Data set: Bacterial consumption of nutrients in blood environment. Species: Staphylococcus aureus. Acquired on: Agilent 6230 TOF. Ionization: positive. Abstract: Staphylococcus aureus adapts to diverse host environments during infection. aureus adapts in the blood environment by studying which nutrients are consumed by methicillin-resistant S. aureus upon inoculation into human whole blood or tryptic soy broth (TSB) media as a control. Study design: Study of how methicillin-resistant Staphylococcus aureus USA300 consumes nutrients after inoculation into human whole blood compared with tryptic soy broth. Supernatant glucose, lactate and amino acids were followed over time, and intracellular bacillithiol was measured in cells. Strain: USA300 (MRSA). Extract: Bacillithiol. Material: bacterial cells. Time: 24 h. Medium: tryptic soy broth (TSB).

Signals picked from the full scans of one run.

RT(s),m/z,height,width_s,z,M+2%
586,83.058,2.1e4,67,-,-
586,601.115,1.4e4,69,-,-
586,501.195,1.3e4,39,-,-
586,142.132,1.2e4,23,-,-
586,524.408,8.3e3,23,-,-
586,802.515,8.2e3,45,-,-
586,579.134,7.1e3,61,-,-
586,619.145,6.5e3,47,-,-
586,603.113,6.4e3,78,-,-
586,224.118,6.0e3,4,-,-
587,382.183,1.2e4,9,-,-
587,304.125,1.0e4,51,-,-
587,717.347,1.0e4,103,-,-
587,659.071,8.7e3,99,-,-
587,505.198,5.9e3,59,-,-
588,759.271,2.3e4,24,1,-
588,803.234,1.6e4,27,-,-
588,273.166,1.0e4,7,-,-
588,473.352,7.8e3,103,-,-
589,412.223,2.6e4,16,1,-
589,737.288,2.6e4,22,1,23
589,303.126,2.2e4,48,-,-
589,781.252,2.0e4,24,1,-
589,171.188,1.4e4,139,-,-
589,522.179,1.4e4,35,-,-
589,158.156,1.3e4,60,-,-
589,279.072,6.0e3,11,-,-
590,186.225,3.2e4,158,1,-
590,88.110,2.6e4,74,-,-
590,135.117,8.4e3,107,-,-
590,87.056,7.2e3,63,-,-
590,580.319,6.5e3,126,-,-
590,586.278,6.4e3,75,-,-
591,479.219,1.4e4,18,-,-
591,430.247,1.0e4,83,-,-
591,761.274,7.6e3,35,-,-
591,861.191,6.9e3,35,-,-
591,397.226,6.9e3,14,-,-
592,352.206,3.6e4,14,-,-
592,315.153,1.7e4,15,-,-
592,144.984,1.3e4,140,-,-
592,544.162,8.2e3,49,-,-
592,209.112,7.2e3,8,-,-
592,348.175,6.5e3,9,-,-
592,804.237,6.0e3,20,-,-
592,186.158,6.0e3,11,-,-
593,298.135,2.8e4,11,-,-
593,749.297,1.7e4,70,-,-
593,138.099,1.5e4,20,-,-
593,321.147,1.1e4,37,-,-
593,523.182,9.6e3,22,-,-
593,154.064,9.5e3,10,-,-
593,236.136,8.7e3,9,-,-
593,331.215,6.7e3,18,-,-
593,299.144,6.7e3,8,-,-
593,372.131,6.5e3,47,-,-
594,1045.396,9.7e3,73,-,-
594,1002.375,6.6e3,69,-,-
594,457.346,6.5e3,14,-,-
595,489.216,5.2e4,57,-,-
595,264.113,9.3e3,61,-,-
595,661.069,6.4e3,104,-,-
595,266.168,6.1e3,21,-,-
596,471.224,1.2e4,15,-,-
597,713.094,1.1e4,80,-,-
597,69.044,1.1e4,66,-,-
597,115.087,9.0e3,60,-,-
598,354.146,3.4e4,12,1,-
598,78.091,2.1e4,162,-,-
598,210.120,1.3e4,71,-,-
598,431.176,7.6e3,48,-,-
598,1133.446,6.5e3,79,-,-
598,397.220,6.1e3,15,-,-
598,365.193,6.1e3,19,-,-
598,203.086,6.1e3,11,-,-
599,399.315,3.5e4,74,-,-
599,267.187,1.7e4,14,-,-
599,341.036,1.2e4,136,-,-
599,750.302,8.7e3,71,-,-
599,146.982,6.3e3,132,-,-
600,132.138,4.1e4,75,-,-
600,214.115,6.7e3,12,-,-
600,174.133,6.6e3,13,-,-
601,298.090,2.7e4,8,-,-
601,369.251,1.2e4,70,-,-
601,174.136,6.3e3,12,-,-
602,173.131,2.5e4,16,-,-
602,429.171,1.1e4,52,-,-
602,361.200,7.6e3,12,-,-
603,453.217,1.9e4,66,-,-
603,421.240,1.2e4,59,-,-
603,258.040,6.7e3,69,-,-
603,365.195,6.4e3,14,-,-
603,394.242,6.3e3,11,-,-
604,194.122,3.3e4,68,1,-
604,507.226,1.2e4,57,-,-
604,190.147,9.9e3,26,-,-
604,823.220,8.6e3,79,-,-
604,438.385,8.4e3,148,-,-
604,825.219,7.5e3,78,-,-
604,403.209,7.4e3,56,-,-
604,212.138,7.1e3,9,-,-
604,327.208,6.8e3,14,-,-
604,680.480,6.8e3,169,-,-
604,316.228,6.0e3,37,-,-
605,265.184,1.4e4,34,-,-
605,312.236,1.4e4,68,-,-
605,358.988,1.4e4,68,-,-
605,560.526,1.0e4,47,-,-
605,215.131,6.7e3,33,-,-
606,443.341,2.5e4,113,-,-
606,561.238,1.7e4,56,-,-
606,412.153,1.5e4,48,-,-
606,385.299,1.4e4,73,-,-
606,824.318,8.6e3,52,-,-
606,761.373,7.1e3,156,-,-
606,298.216,6.5e3,15,-,-
606,419.049,6.3e3,68,-,-
606,481.275,6.1e3,64,-,-
607,498.270,1.5e4,12,-,-
607,242.147,1.0e4,43,-,-
607,397.174,9.0e3,5,-,-
608,371.126,2.4e4,49,-,-
608,430.169,1.4e4,46,-,-
608,471.113,1.2e4,59,-,-
608,343.228,9.0e3,7,-,-
608,142.084,8.9e3,13,-,-
608,957.346,7.7e3,68,-,-
609,559.523,2.4e4,47,-,-
609,793.322,2.1e4,73,-,-
609,769.156,1.3e4,80,1,36
609,360.985,9.4e3,66,-,-
609,370.226,9.0e3,75,-,-
609,451.223,8.4e3,41,-,-
609,465.259,7.9e3,65,-,-
609,399.252,7.3e3,56,-,-
609,562.248,6.4e3,60,-,-
610,217.111,2.1e4,66,-,-
610,196.146,1.9e4,11,-,-
610,226.155,1.8e4,14,-,-
610,113.107,1.1e4,52,-,-
610,407.339,7.7e3,46,-,-
610,134.058,7.3e3,74,-,-
610,399.135,6.9e3,19,-,-
610,539.322,6.4e3,27,-,-
611,415.049,2.6e4,63,-,-
611,244.207,2.1e4,13,-,-
611,266.181,1.8e4,7,-,-
611,823.315,1.8e4,49,-,-
611,585.273,1.7e4,75,-,-
611,838.350,1.1e4,76,-,-
611,389.143,1.1e4,46,-,-
611,1001.370,1.0e4,70,-,-
611,447.179,9.6e3,46,-,-
611,705.273,8.0e3,66,-,-
611,310.158,7.9e3,10,-,-
611,457.355,7.1e3,95,-,-
611,479.212,6.9e3,7,-,-
611,353.132,6.6e3,62,-,-
611,551.358,6.5e3,77,-,-
612,180.020,1.9e4,145,-,-
612,849.719,1.6e4,11,1,-
612,250.182,8.9e3,42,-,-
612,188.143,7.0e3,28,-,-
612,674.327,6.8e3,74,-,-
612,768.161,6.3e3,80,-,-
612,232.139,6.2e3,9,-,-
613,379.178,3.6e4,11,1,-
613,406.336,2.5e4,45,-,-
613,185.119,1.6e4,70,-,-
613,144.133,9.4e3,8,-,-
613,341.271,9.1e3,62,-,-
613,769.307,7.5e3,45,-,-
614,90.091,3.7e4,41,-,-
614,435.207,2.7e4,52,-,-
614,537.400,2.2e4,41,1,-
614,249.141,1.1e4,10,-,-
614,138.991,8.8e3,145,-,-
614,1089.420,8.7e3,74,-,-
614,385.165,8.4e3,59,-,-
614,182.018,7.6e3,146,-,-
614,399.129,6.3e3,41,-,-
614,685.435,6.2e3,37,-,-
614,726.464,6.1e3,38,-,-
615,80.948,2.7e4,144,-,-
615,253.123,1.6e4,10,-,-
615,254.127,8.4e3,7,-,-
615,759.678,6.1e3,16,-,-
616,173.079,2.3e4,58,-,-
616,490.222,1.5e4,55,-,-
616,711.097,1.2e4,81,-,-
616,231.139,1.0e4,15,-,-
616,769.624,8.3e3,13,1,-
616,473.110,8.2e3,61,-,-
616,322.192,7.3e3,61,-,-
616,369.296,6.9e3,52,-,-
617,747.642,3.9e4,13,1,20
617,417.047,1.6e4,64,-,-
617,925.398,1.3e4,76,-,-
617,457.211,1.2e4,14,-,-
617,882.376,1.0e4,76,-,-
617,229.146,9.0e3,51,-,-
617,356.108,7.1e3,11,-,-
617,408.320,6.5e3,54,-,-
617,409.195,6.1e3,30,-,-
618,163.004,1.3e4,146,-,-
618,212.145,9.1e3,7,-,-
618,738.637,8.1e3,12,-,-
618,321.147,7.5e3,40,-,-
618,215.134,6.5e3,11,-,-
619,355.288,2.4e4,62,1,-
619,588.416,1.8e4,14,2,-
619,729.576,9.5e3,12,1,-
619,436.216,7.5e3,57,-,-
619,192.128,7.2e3,28,-,-
619,318.242,7.1e3,39,-,-
619,136.073,7.0e3,79,-,-
619,497.236,6.7e3,68,-,-
619,753.535,6.1e3,9,-,-
619,1090.424,6.1e3,73,-,-
620,837.346,2.3e4,74,-,-
620,629.298,1.7e4,76,-,-
620,130.091,8.8e3,41,-,-
620,212.143,8.5e3,20,-,-
620,399.204,8.4e3,15,-,-
620,220.149,8.4e3,20,-,-
620,399.253,7.6e3,21,-,-
620,197.036,7.4e3,147,-,-
620,1046.399,7.1e3,72,-,-
620,339.211,6.8e3,58,-,-
620,394.247,6.6e3,78,-,-
620,578.392,6.3e3,60,-,-
621,545.514,4.9e4,17,1,11
621,356.197,3.2e4,12,1,-
621,147.074,2.8e4,75,-,-
621,248.178,1.7e4,48,-,-
621,413.329,7.7e3,56,-,-
622,225.102,2.4e4,11,-,-
622,144.138,1.1e4,15,-,-
622,929.713,1.1e4,11,1,-
622,255.096,1.0e4,5,-,-
622,441.221,7.4e3,20,-,-
622,455.227,6.6e3,8,-,-
623,440.209,2.5e4,9,-,-
623,762.614,1.8e4,10,1,-
623,452.231,1.1e4,8,-,-
623,707.609,6.7e3,9,1,-
623,697.525,6.0e3,9,-,-
624,740.633,3.2e4,8,1,-
624,645.537,2.7e4,12,1,-
624,278.217,1.4e4,115,-,-
624,781.658,1.1e4,11,1,-
624,794.326,1.1e4,73,-,-
624,400.992,7.4e3,133,-,-
624,352.171,6.5e3,8,-,-
625,413.183,4.6e4,11,1,-
625,679.580,1.9e4,10,1,-
625,230.149,1.0e4,9,-,-
625,444.343,7.3e3,58,-,-
626,377.012,1.4e4,114,-,-
626,121.975,1.2e4,147,-,-
626,630.303,7.0e3,75,-,-
627,881.371,1.8e4,76,-,-
627,398.995,1.1e4,111,-,-
627,969.424,8.0e3,79,1,-
627,378.198,6.4e3,9,-,-
628,82.945,1.0e4,145,-,-
628,379.010,9.7e3,111,-,-
628,531.392,7.4e3,122,-,-
628,926.402,7.3e3,79,-,-
630,148.125,1.3e4,19,-,-
631,342.213,2.6e4,33,-,-
631,425.008,6.6e3,123,-,-
637,270.209,3.2e4,18,1,-
637,322.208,1.8e4,21,-,-
639,247.183,1.2e4,8,-,-
640,253.218,1.0e4,11,-,-
640,364.196,7.2e3,14,-,-
647,250.217,9.4e3,23,-,-
649,148.128,1.3e4,67,-,-
650,362.306,8.4e3,6,-,-
650,403.025,7.9e3,133,-,-
652,332.190,1.3e4,7,-,-
653,381.044,1.2e4,126,-,-
653,354.171,8.9e3,6,-,-
653,136.128,6.5e3,31,-,-
655,377.165,3.3e4,5,-,-
655,151.085,1.4e4,60,-,-
655,393.211,1.1e4,6,-,-
655,196.146,8.7e3,10,-,-
656,508.255,1.4e4,6,1,-
656,407.154,1.1e4,4,-,-
656,438.221,6.7e3,4,-,-
656,440.426,6.6e3,4,-,-
658,409.189,4.3e4,7,1,-
658,156.046,2.0e4,36,-,-
658,83.055,1.6e4,71,-,-
658,208.112,1.0e4,5,-,-
658,296.143,9.1e3,5,-,-
658,312.120,6.8e3,16,-,-
659,177.144,2.4e4,32,-,-
659,399.400,2.3e4,5,1,-
659,448.199,2.3e4,8,1,-
659,723.591,1.8e4,6,1,-
659,298.121,1.7e4,5,-,-
659,257.156,1.6e4,6,-,-
659,284.168,1.4e4,5,-,-
659,830.675,1.4e4,14,1,-
659,714.602,1.3e4,27,-,-
659,623.555,1.1e4,21,1,-
659,266.167,6.4e3,12,-,-
660,691.617,4.1e4,27,1,14
660,178.130,1.1e4,42,-,-
660,370.225,8.2e3,38,-,-
660,560.086,7.5e3,37,-,-
661,217.110,2.1e4,60,-,-
662,355.287,1.4e4,93,-,-
662,307.180,1.2e4,10,-,-
662,485.266,1.1e4,165,1,-
662,245.063,1.0e4,5,-,-
662,188.143,9.6e3,8,-,-
662,273.173,7.7e3,46,-,-
662,549.087,7.1e3,61,-,-
663,284.081,2.6e4,7,-,-
663,210.119,1.6e4,21,-,-
663,385.184,1.6e4,7,-,-
663,149.067,1.3e4,73,-,-
663,369.246,1.2e4,7,-,-
663,256.052,8.4e3,48,-,-
663,172.106,7.8e3,9,-,-
663,807.351,7.6e3,5,-,-
663,312.232,7.2e3,10,-,-
663,579.301,6.5e3,8,-,-
663,582.068,6.5e3,38,-,-
663,341.271,6.1e3,57,-,-
664,480.225,2.6e4,7,-,-
664,440.222,1.2e4,36,-,-
664,439.236,8.7e3,7,-,-
664,226.957,6.0e3,72,-,-
664,184.098,6.0e3,31,-,-
665,150.131,3.5e4,86,-,-
665,147.074,3.1e4,57,-,-
665,713.599,2.3e4,30,-,-
665,156.116,1.6e4,8,-,-
665,349.190,1.5e4,145,-,-
665,336.201,9.9e3,9,-,-
665,142.096,7.6e3,31,-,-
666,282.125,3.7e4,6,-,-
666,216.176,3.1e4,8,1,-
666,395.175,2.9e4,9,-,-
666,237.098,1.5e4,6,-,-
666,230.147,1.3e4,26,-,-
666,257.160,1.1e4,13,-,-
666,281.175,1.0e4,20,-,-
666,429.172,7.4e3,15,-,-
667,371.126,1.5e4,54,-,-
667,238.157,8.4e3,11,-,-
667,479.211,7.2e3,11,-,-
667,396.187,6.4e3,9,-,-
668,496.253,1.4e4,7,-,-
668,279.152,1.2e4,4,-,-
668,387.255,1.2e4,5,-,-
668,193.100,9.2e3,135,-,-
668,191.052,8.0e3,56,-,-
668,322.196,7.8e3,6,-,-
668,378.194,6.9e3,16,-,-
669,486.396,2.2e4,6,-,-
669,199.130,1.2e4,32,-,-
669,393.216,1.1e4,45,-,-
669,510.271,8.6e3,8,-,-
669,228.145,7.2e3,24,-,-
669,323.184,7.0e3,21,-,-
670,173.079,2.0e4,54,-,-
670,389.267,1.0e4,15,-,-
670,717.321,9.8e3,8,1,-
670,69.043,8.7e3,101,-,-
670,295.210,6.6e3,18,-,-
671,90.091,3.1e4,96,-,-
671,288.198,2.4e4,6,-,-
671,409.190,2.0e4,5,-,-
671,355.142,1.5e4,5,-,-
671,803.234,1.1e4,42,-,-
671,466.222,1.0e4,5,-,-
671,313.124,8.9e3,5,-,-
671,448.198,8.1e3,6,-,-
671,229.148,6.7e3,22,-,-
672,445.370,4.1e4,6,1,-
672,467.352,3.3e4,6,1,-
672,196.147,1.4e4,11,-,-
672,86.060,1.3e4,47,-,-
672,424.198,1.3e4,5,-,-
672,478.217,1.1e4,38,-,-
672,411.205,1.0e4,8,-,-
672,777.452,8.2e3,8,-,-
672,135.113,8.1e3,28,-,-
672,584.432,6.1e3,5,-,-
673,473.348,4.6e4,6,2,-
673,484.336,2.5e4,6,2,-
673,278.212,1.3e4,8,-,-
673,86.095,1.1e4,21,-,-
